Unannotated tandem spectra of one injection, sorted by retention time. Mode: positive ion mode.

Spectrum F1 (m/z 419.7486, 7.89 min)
Product m/z,Rel. Int.
86.099,4546
155.994,3635
165.999,4431
185.018,3523
205.021,3635
210.067,6479
217.026,4546
224.107,6138
240.101,3977
266.073,4546
339.222,10000
358.168,6592
361.175,10000
367.196,3865

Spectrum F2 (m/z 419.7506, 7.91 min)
Product m/z,Rel. Int.
86.096,5977
131.000,4597
154.999,5864
163.019,9424
184.075,6782
211.031,5630
245.051,7471
263.059,6206
265.072,4597
358.172,5400
361.170,10000
362.171,5864
363.184,5171
399.780,5288

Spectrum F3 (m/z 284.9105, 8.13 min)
Product m/z,Rel. Int.
113.063,930
139.990,1301
197.926,1003
210.889,2305
216.894,1376
217.884,1227
228.895,2230
233.900,2676
243.859,1450
259.868,1115
261.892,10000
263.888,1821
280.910,1041
283.156,1376

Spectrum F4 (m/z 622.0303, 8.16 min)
Product m/z,Rel. Int.
195.914,1255
247.062,1255
274.929,1948
331.955,1775
350.815,1818
357.908,2078
460.115,1255
478.326,1602
507.207,1385
564.705,1342
588.578,1299
619.237,1299
619.379,1385
622.026,10000

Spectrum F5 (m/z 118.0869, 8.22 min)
Product m/z,Rel. Int.
116.972,1021
117.945,408
117.961,1997
118.087,10000

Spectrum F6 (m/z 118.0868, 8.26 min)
Product m/z,Rel. Int.
94.951,385
118.087,10000

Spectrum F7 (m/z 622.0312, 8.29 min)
Product m/z,Rel. Int.
121.022,1373
175.091,1288
247.933,1545
274.934,1159
288.910,1288
308.802,1416
308.894,1588
331.951,2103
378.038,1202
387.861,1288
545.630,1202
567.176,1459
619.381,3948
622.031,10000

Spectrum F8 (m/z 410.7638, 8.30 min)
Product m/z,Rel. Int.
87.100,1102
124.999,1271
163.014,2076
175.990,1144
185.228,1949
204.987,1144
288.821,1187
343.195,10000
344.165,1187
344.197,1991
361.196,4575
362.217,1991
363.212,1780
410.762,2627

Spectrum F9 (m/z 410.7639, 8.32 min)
Product m/z,Rel. Int.
86.083,1584
152.994,1436
165.024,1584
177.047,1832
193.003,1633
307.963,1584
338.148,1486
343.193,6782
343.228,2377
344.195,1683
361.205,5396
386.050,2327
401.405,1931
410.761,10000

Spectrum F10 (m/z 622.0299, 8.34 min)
Product m/z,Rel. Int.
145.100,1003
185.886,903
208.966,936
245.934,870
292.909,936
349.960,870
352.724,870
359.171,870
455.983,1505
476.005,1538
539.996,2241
560.150,970
619.381,1338
622.031,10000

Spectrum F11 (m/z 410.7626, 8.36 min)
Product m/z,Rel. Int.
181.027,1119
184.073,1903
200.947,1119
241.072,970
275.097,970
322.875,1045
335.202,895
337.189,1119
343.193,10000
347.181,895
360.927,1045
361.205,5522
363.320,970
410.765,7651

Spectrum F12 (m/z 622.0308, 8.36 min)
Product m/z,Rel. Int.
97.105,983
101.071,781
114.846,723
183.954,751
230.925,751
246.918,1329
274.920,1127
293.020,781
426.765,751
433.771,896
475.990,1821
619.372,1849
620.364,1041
622.027,10000

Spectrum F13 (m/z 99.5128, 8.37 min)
Product m/z,Rel. Int.
88.005,4915
88.024,2119
89.001,2034
97.010,10000
98.012,8306

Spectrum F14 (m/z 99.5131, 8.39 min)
Product m/z,Rel. Int.
90.527,2764
97.010,7563
99.512,10000

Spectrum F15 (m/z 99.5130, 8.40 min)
Product m/z,Rel. Int.
87.007,2554
88.004,2445
97.010,10000
98.006,1631

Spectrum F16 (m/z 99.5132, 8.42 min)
Product m/z,Rel. Int.
84.946,3181
87.006,5000
88.007,5229
88.023,8638
96.132,5000
97.017,10000

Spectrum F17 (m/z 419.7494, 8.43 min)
Product m/z,Rel. Int.
86.098,5400
163.018,8496
175.024,2654
182.026,2478
214.017,2654
287.186,3628
337.673,3362
339.846,2566
358.262,2832
359.167,5044
361.170,10000
380.704,3008
413.340,2832
418.249,4248

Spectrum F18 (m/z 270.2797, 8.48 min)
Product m/z,Rel. Int.
81.071,1207
84.085,1396
117.958,906
143.009,679
156.014,1019
170.889,830
218.901,1019
223.205,1245
251.910,944
263.937,944
270.282,10000

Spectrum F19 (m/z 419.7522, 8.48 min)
Product m/z,Rel. Int.
86.097,9297
143.016,7041
151.058,4507
163.023,4365
176.992,6338
184.998,3943
189.004,6055
221.058,3943
227.043,5352
263.060,5493
321.218,4084
358.184,5352
361.172,10000
363.157,4084

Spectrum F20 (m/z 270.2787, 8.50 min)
Product m/z,Rel. Int.
149.135,5779
177.169,7556
203.881,4667
223.150,10000
253.911,3554
260.191,5112
265.898,5331

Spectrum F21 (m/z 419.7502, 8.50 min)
Product m/z,Rel. Int.
125.003,5229
184.076,9536
194.017,5537
209.051,7075
223.020,5386
227.023,10000
244.039,5078
245.133,5078
273.112,6768
358.177,6460
361.170,7539
372.704,8306
378.689,6460
399.771,5693

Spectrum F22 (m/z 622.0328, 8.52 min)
Product m/z,Rel. Int.
117.089,801
192.016,712
263.951,920
291.936,861
292.934,1039
349.817,801
384.809,771
411.956,742
428.904,1098
503.869,771
539.993,1335
619.389,2612
620.302,771
622.027,10000

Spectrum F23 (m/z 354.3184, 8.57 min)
Product m/z,Rel. Int.
80.948,929
99.064,1177
111.080,805
117.074,1146
131.088,1022
155.128,805
221.146,929
295.272,1300
329.315,1022
331.305,6812
331.834,929
332.297,2725
333.816,1083
354.318,10000

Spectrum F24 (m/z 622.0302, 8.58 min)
Product m/z,Rel. Int.
104.110,883
243.943,1041
244.926,1167
275.933,978
310.905,947
324.250,883
329.968,1010
384.690,883
393.962,1262
411.977,851
475.990,1262
540.019,1072
619.367,2051
622.029,10000

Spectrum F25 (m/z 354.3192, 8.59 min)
Product m/z,Rel. Int.
77.010,1412
96.018,1294
136.008,902
181.130,1177
185.077,1020
256.256,863
257.232,1098
313.291,2783
330.815,902
331.302,10000
331.820,1098
332.295,2705
349.310,1530
354.320,9292

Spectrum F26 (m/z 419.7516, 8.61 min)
Product m/z,Rel. Int.
157.023,3394
163.020,3027
167.016,3579
171.012,2477
175.127,4128
184.074,3579
191.009,2568
211.026,3945
246.884,2751
302.150,2568
339.236,4587
361.170,10000
363.191,3120
367.195,5415

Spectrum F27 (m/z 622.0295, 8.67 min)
Product m/z,Rel. Int.
90.978,1260
185.082,1145
309.951,1107
331.963,1069
333.950,992
336.765,1030
351.966,1069
413.989,1069
415.993,1145
522.876,1030
577.684,1069
593.829,1527
619.371,1832
622.029,10000

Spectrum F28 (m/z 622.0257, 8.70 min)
Product m/z,Rel. Int.
83.023,784
119.083,784
210.925,784
242.204,812
263.940,756
271.861,756
460.717,812
469.826,952
471.979,840
475.992,1484
619.359,1512
619.942,840
620.419,1121
622.029,10000

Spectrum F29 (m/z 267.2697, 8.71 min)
Product m/z,Rel. Int.
95.087,3518
109.099,3704
123.119,3889
137.117,5186
174.903,5928
184.882,3889
237.887,4443
238.909,9443
243.880,3333
243.928,10000
248.098,3147

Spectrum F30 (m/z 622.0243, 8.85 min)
Product m/z,Rel. Int.
208.117,850
212.917,765
230.969,878
242.885,793
269.938,765
329.956,1530
353.353,850
410.048,906
466.770,793
502.698,793
562.980,850
578.932,822
619.367,2776
622.030,10000

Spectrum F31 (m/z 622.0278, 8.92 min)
Product m/z,Rel. Int.
133.085,1044
175.136,1212
228.942,943
233.176,909
287.939,1044
288.937,1515
393.973,1482
429.810,943
435.283,943
458.785,1010
477.008,977
611.346,1246
619.372,2189
622.026,10000

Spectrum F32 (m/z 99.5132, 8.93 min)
Product m/z,Rel. Int.
88.005,6450
93.959,3225
94.946,2688
97.009,10000
98.007,4087

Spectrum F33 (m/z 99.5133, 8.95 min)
Product m/z,Rel. Int.
79.002,2230
87.008,1892
88.006,3716
97.010,10000

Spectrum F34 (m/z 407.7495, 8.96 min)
Product m/z,Rel. Int.
130.998,2871
163.939,5000
164.922,3147
184.076,6113
185.010,5371
191.003,2778
203.029,2778
231.046,2686
254.952,2686
314.031,2871
337.166,7314
339.163,4167
405.176,3889
407.751,10000

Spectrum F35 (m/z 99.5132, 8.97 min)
Product m/z,Rel. Int.
89.003,3999
89.984,2267
92.953,4133
97.013,10000

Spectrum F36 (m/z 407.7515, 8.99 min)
Product m/z,Rel. Int.
125.001,3523
163.015,1250
164.025,2046
167.004,1818
177.023,1855
184.072,3220
189.008,2539
191.015,1591
195.036,1326
196.942,1288
231.220,1591
337.168,10000
338.169,1932
339.161,2878

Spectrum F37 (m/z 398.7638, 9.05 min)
Product m/z,Rel. Int.
115.958,1190
117.960,982
135.970,982
225.124,1012
261.900,982
271.140,982
320.189,1131
331.212,1399
333.826,1220
337.202,10000
339.240,1370
351.835,1995
355.225,1161
398.767,6367

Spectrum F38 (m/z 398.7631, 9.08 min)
Product m/z,Rel. Int.
95.084,1326
117.962,1887
163.018,1968
171.011,1285
184.076,1326
185.054,1205
283.276,1205
319.199,3977
337.204,7349
338.211,2571
338.338,1807
351.835,2008
355.222,3535
398.759,10000

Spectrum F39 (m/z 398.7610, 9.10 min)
Product m/z,Rel. Int.
95.088,1599
125.001,1115
163.013,1115
257.102,1525
319.201,1672
331.213,1636
337.152,1152
337.208,10000
338.202,3086
339.214,2045
352.836,1821
355.218,1263
356.218,1376
398.759,5430

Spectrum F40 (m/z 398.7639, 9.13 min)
Product m/z,Rel. Int.
83.087,867
156.997,723
162.999,781
163.013,1300
199.075,809
216.982,1098
320.206,1011
335.195,925
337.206,10000
338.213,1792
353.826,867
356.845,751
372.202,751
398.762,3035

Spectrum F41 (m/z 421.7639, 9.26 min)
Product m/z,Rel. Int.
86.095,4761
124.947,1846
163.014,2440
172.993,1786
174.992,2500
177.107,1904
184.073,10000
185.049,3809
193.041,2024
311.318,2084
335.152,2024
337.166,6665
338.167,3630
407.267,2142

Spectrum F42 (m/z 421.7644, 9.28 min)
Product m/z,Rel. Int.
124.998,4409
140.978,3655
162.950,3765
171.033,6021
174.988,3765
184.078,5913
189.007,5698
203.030,3547
227.034,5591
240.095,4517
337.167,10000
365.201,3655
399.769,3979
421.759,5698

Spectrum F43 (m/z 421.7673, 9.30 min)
Product m/z,Rel. Int.
86.096,3672
140.069,2656
140.983,2969
154.970,2734
159.017,2578
184.075,9453
225.053,2812
337.167,10000
339.161,3438
352.694,2578
358.229,2578
359.186,2734
365.204,2734
408.776,3672

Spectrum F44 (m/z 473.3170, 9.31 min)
Product m/z,Rel. Int.
235.849,751
239.293,1207
249.070,3833
250.073,1770
305.103,1099
305.131,3406
306.133,2037
361.191,10000
362.196,1421
365.939,858
417.260,6382
457.298,938
471.322,3245
473.317,9707

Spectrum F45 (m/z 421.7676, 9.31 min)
Product m/z,Rel. Int.
144.994,2800
146.995,2880
184.075,4160
189.006,9200
197.053,2560
236.748,2640
240.103,2640
334.164,2720
335.149,4080
337.170,10000
339.167,3760
359.185,2640
380.951,3440
398.760,8640

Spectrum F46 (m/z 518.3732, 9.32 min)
Product m/z,Rel. Int.
184.074,1335
249.070,3027
305.129,2463
306.139,1335
361.197,2581
362.191,1810
417.257,5103
418.256,2225
457.130,1216
473.320,10000
474.325,4927
515.357,2493
516.356,1306
518.380,1958

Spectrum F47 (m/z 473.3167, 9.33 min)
Product m/z,Rel. Int.
189.065,593
249.069,2448
266.983,746
305.128,3347
361.192,10000
362.197,2371
375.927,688
417.259,5757
418.274,1224
456.368,574
471.287,650
471.332,2084
471.667,631
473.320,6538

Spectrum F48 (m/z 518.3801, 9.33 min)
Product m/z,Rel. Int.
249.069,2365
253.068,1118
305.133,3259
337.204,2428
361.196,6680
362.201,1790
398.751,1501
417.254,6260
418.261,1885
425.204,1246
473.316,10000
474.324,2939
515.350,3643
518.383,6963

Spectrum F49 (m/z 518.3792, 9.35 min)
Product m/z,Rel. Int.
111.066,1399
171.103,1433
249.066,2457
261.138,1194
305.130,2729
306.129,1433
361.192,5869
362.203,1331
417.261,1980
418.272,1399
473.319,10000
500.190,1501
515.359,3242
518.371,2048

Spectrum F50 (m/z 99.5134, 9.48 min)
Product m/z,Rel. Int.
88.001,2917
88.064,1833
97.010,10000
97.996,2749

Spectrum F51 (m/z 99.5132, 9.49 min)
Product m/z,Rel. Int.
74.936,2157
79.001,2157
87.009,3921
88.007,7158
97.010,10000

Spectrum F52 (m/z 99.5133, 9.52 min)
Product m/z,Rel. Int.
74.937,8281
88.004,4688
94.941,3281
97.012,10000

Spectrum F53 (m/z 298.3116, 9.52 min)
Product m/z,Rel. Int.
158.001,684
163.043,842
177.888,474
215.890,579
228.899,526
233.899,1473
242.845,526
251.913,1395
252.911,658
254.289,632
261.211,684
283.260,421
296.294,526
298.314,10000

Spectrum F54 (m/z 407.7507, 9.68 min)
Product m/z,Rel. Int.
86.097,1937
125.005,1818
163.016,1660
171.033,2451
174.993,1699
184.076,4229
335.156,2292
337.163,10000
338.148,2372
338.179,2925
339.166,4111
340.166,4387
405.336,1383
407.751,2213

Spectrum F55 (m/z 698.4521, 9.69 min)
Product m/z,Rel. Int.
87.046,1642
184.066,383
200.110,342
296.809,282
345.209,373
457.287,282
639.252,322
654.433,342
660.104,332
675.454,423
675.947,272
695.964,2275
696.482,2457
698.452,10000

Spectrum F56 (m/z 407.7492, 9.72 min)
Product m/z,Rel. Int.
124.999,1732
154.991,1299
163.014,3425
166.059,1339
184.076,3149
196.131,1417
258.096,1575
280.133,1339
333.163,2047
334.122,1378
337.166,10000
339.163,1771
340.169,2086
343.178,1536

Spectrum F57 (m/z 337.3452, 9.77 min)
Product m/z,Rel. Int.
80.947,716
81.070,1379
85.101,1035
125.138,902
141.166,849
149.131,743
153.024,557
163.023,583
178.042,796
264.225,902
268.269,637
335.164,530
335.215,451
337.347,10000

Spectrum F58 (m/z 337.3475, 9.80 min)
Product m/z,Rel. Int.
85.100,1040
95.086,839
135.119,1074
137.107,638
149.020,739
195.026,872
239.059,638
241.057,1006
279.228,1006
293.874,939
321.312,604
335.133,1107
335.184,671
337.351,10000

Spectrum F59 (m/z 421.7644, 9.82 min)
Product m/z,Rel. Int.
86.098,1814
183.031,1133
184.072,5591
189.014,1335
201.006,1008
226.065,1083
333.851,983
334.175,1486
337.168,10000
338.169,2368
339.164,2822
341.178,1234
377.134,1008
421.762,2040

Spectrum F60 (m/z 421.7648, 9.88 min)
Product m/z,Rel. Int.
86.097,4099
125.000,3032
149.023,3279
163.013,3894
189.007,3442
240.106,1516
246.092,2008
334.169,3362
335.168,1968
337.169,10000
338.166,1803
339.166,5327
352.177,3894
421.762,2255

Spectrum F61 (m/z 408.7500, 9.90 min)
Product m/z,Rel. Int.
86.095,1793
125.000,1902
140.987,1685
163.018,3098
189.012,2010
191.003,2228
191.040,1740
203.027,3206
225.042,2445
259.012,1631
334.174,1902
337.167,10000
347.110,1631
406.330,2065

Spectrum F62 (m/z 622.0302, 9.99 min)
Product m/z,Rel. Int.
157.008,647
181.038,1353
195.153,794
224.174,970
245.935,735
247.928,676
285.959,706
304.888,823
353.139,647
555.619,706
619.270,676
619.370,4177
620.379,2676
622.024,10000

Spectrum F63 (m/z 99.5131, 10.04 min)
Product m/z,Rel. Int.
87.996,2500
97.011,10000
98.010,2349

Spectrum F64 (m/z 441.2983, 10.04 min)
Product m/z,Rel. Int.
87.043,994
140.985,1077
167.037,690
184.074,690
195.034,635
213.026,884
261.119,912
269.005,663
298.021,635
313.955,773
315.159,1326
337.148,663
337.173,1077
441.302,10000

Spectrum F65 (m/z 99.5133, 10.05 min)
Product m/z,Rel. Int.
88.007,4778
97.010,10000
97.520,1903
98.012,1017
99.513,6196

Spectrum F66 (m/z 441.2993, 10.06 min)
Product m/z,Rel. Int.
86.095,626
154.999,606
184.073,505
225.031,485
237.094,525
248.986,444
337.163,2141
339.075,465
363.183,545
383.786,444
394.054,748
421.747,485
438.530,728
441.300,10000

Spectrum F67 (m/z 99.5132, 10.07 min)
Product m/z,Rel. Int.
88.001,1678
93.002,1888
97.010,10000
98.010,1958

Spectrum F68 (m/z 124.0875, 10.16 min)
Product m/z,Rel. Int.
116.974,540
122.156,739
124.089,10000

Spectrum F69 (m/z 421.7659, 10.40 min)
Product m/z,Rel. Int.
124.994,1619
149.024,10000
163.014,2285
184.073,2856
201.001,2380
212.037,1428
236.928,1381
243.057,1428
273.989,1523
330.040,1666
337.163,7002
371.714,1571
404.067,1761
419.737,1333

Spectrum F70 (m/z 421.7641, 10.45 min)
Product m/z,Rel. Int.
117.963,4805
140.987,4417
149.021,5845
150.031,4934
157.017,6753
163.019,4675
184.075,7920
189.006,5972
196.077,4805
225.046,4546
336.888,4805
337.164,10000
338.173,6753
339.163,4675

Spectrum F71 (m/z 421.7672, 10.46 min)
Product m/z,Rel. Int.
86.098,3025
121.030,2688
127.152,2437
149.024,8823
163.013,4033
174.989,3110
211.877,2773
216.003,3025
266.101,2942
284.820,3025
337.166,10000
339.155,6724
370.186,2856
377.834,2856

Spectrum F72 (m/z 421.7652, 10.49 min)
Product m/z,Rel. Int.
86.096,7974
113.896,5000
124.998,6758
134.011,4595
149.025,9595
167.041,5269
184.075,10000
239.158,4324
264.275,6484
334.166,5405
337.172,6621
339.168,5811
387.759,6079
421.762,9731

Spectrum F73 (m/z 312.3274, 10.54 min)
Product m/z,Rel. Int.
107.085,792
140.996,587
148.964,645
184.886,587
191.100,528
268.296,1056
269.125,528
270.263,645
287.980,850
293.177,733
294.035,499
310.133,410
312.328,10000

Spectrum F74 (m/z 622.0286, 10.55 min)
Product m/z,Rel. Int.
177.098,1387
184.972,1058
202.859,1277
231.206,1168
233.175,1095
242.927,1168
247.937,1022
338.193,1533
547.912,1204
556.006,1022
618.918,1313
619.367,5181
620.382,2335
622.028,10000

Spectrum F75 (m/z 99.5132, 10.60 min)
Product m/z,Rel. Int.
87.992,7964
89.486,2881
92.951,7456
97.012,10000
99.510,4407

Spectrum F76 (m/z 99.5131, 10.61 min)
Product m/z,Rel. Int.
88.005,5200
88.509,3735
97.009,7334
99.512,10000

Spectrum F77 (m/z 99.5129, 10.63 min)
Product m/z,Rel. Int.
74.938,1783
88.004,4109
92.947,2170
97.009,10000

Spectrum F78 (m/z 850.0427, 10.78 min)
Product m/z,Rel. Int.
117.091,1610
184.074,4333
233.177,2539
431.004,1177
675.989,1826
695.989,1053
733.490,991
805.508,1207
808.003,10000
809.002,1858
814.534,1578
827.599,1146
846.608,1455
850.046,3838

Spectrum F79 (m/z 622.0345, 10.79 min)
Product m/z,Rel. Int.
145.026,1017
197.102,1220
219.976,881
228.967,1119
246.919,881
248.215,983
393.972,1492
460.264,916
460.680,1220
542.899,1085
558.351,1254
619.356,4170
620.364,3796
622.033,10000

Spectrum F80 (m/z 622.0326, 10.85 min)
Product m/z,Rel. Int.
179.991,1210
182.965,1169
222.137,1169
247.943,1250
248.918,1331
332.944,1532
338.333,1169
413.982,1492
539.994,1210
573.357,1169
578.779,1492
619.362,2542
620.361,5806
622.029,10000

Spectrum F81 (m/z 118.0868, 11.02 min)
Product m/z,Rel. Int.
116.971,533
117.962,1053
117.981,595
118.067,310
118.088,10000

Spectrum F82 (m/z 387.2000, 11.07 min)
Product m/z,Rel. Int.
80.959,1285
123.088,972
161.137,743
195.008,771
215.983,743
220.016,914
220.864,1543
338.337,857
341.192,1400
341.330,685
345.800,685
363.809,743
385.306,743
387.200,10000

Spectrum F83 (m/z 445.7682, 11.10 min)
Product m/z,Rel. Int.
86.100,8567
164.995,9567
184.072,10000
186.999,5712
223.000,4712
226.083,5854
242.858,6854
256.944,4854
309.876,6283
342.192,6142
382.166,7571
385.165,5000
399.239,6571
443.337,5571

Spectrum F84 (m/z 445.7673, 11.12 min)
Product m/z,Rel. Int.
80.951,5251
86.095,7965
125.001,8132
128.094,5762
163.019,9824
184.075,9322
210.997,5762
270.888,5423
277.089,6269
343.135,6608
385.176,8132
397.703,5423
443.333,10000
445.766,6947

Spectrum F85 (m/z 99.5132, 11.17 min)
Product m/z,Rel. Int.
74.939,1104
76.933,1724
88.103,1379
89.004,1724
92.946,1379
97.010,10000
98.011,1517

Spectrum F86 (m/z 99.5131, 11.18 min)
Product m/z,Rel. Int.
88.007,10000
97.012,2981

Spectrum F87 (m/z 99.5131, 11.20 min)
Product m/z,Rel. Int.
88.003,1902
97.005,2566
99.513,10000

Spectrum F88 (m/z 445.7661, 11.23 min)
Product m/z,Rel. Int.
82.945,5473
86.097,10000
140.991,3579
163.019,3894
168.997,4317
184.076,7685
215.995,3475
231.048,3158
285.111,4211
385.178,3158
403.152,3263
443.294,3368
443.333,8947
445.763,3158

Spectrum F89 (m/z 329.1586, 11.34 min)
Product m/z,Rel. Int.
143.148,1735
162.910,2009
196.868,1278
218.892,1233
245.883,1644
263.891,3699
281.903,4338
282.920,1461
283.911,1187
289.150,1963
295.677,1233
296.196,1233
326.885,1461
329.160,10000

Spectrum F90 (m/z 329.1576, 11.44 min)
Product m/z,Rel. Int.
162.899,1058
190.904,912
212.882,1204
235.970,1168
237.890,949
253.901,1533
260.317,1168
266.889,949
279.879,1132
281.899,949
288.832,985
327.152,1788
327.376,1460
329.154,10000

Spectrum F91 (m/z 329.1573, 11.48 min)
Product m/z,Rel. Int.
118.966,1143
126.100,1224
158.963,1183
234.897,1183
242.872,1102
245.888,2285
253.916,2163
262.895,1714
263.897,2123
265.893,1102
279.862,1510
280.909,1674
281.900,2163
329.155,10000

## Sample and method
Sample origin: Mus musculus
Mass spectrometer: Bruker impact HD (Q-TOF)
Preparation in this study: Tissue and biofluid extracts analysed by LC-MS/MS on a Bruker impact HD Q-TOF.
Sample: time: embryonic day 17.5; treatment: poly(I:C) (maternal immune stimulation); material: serum
Project: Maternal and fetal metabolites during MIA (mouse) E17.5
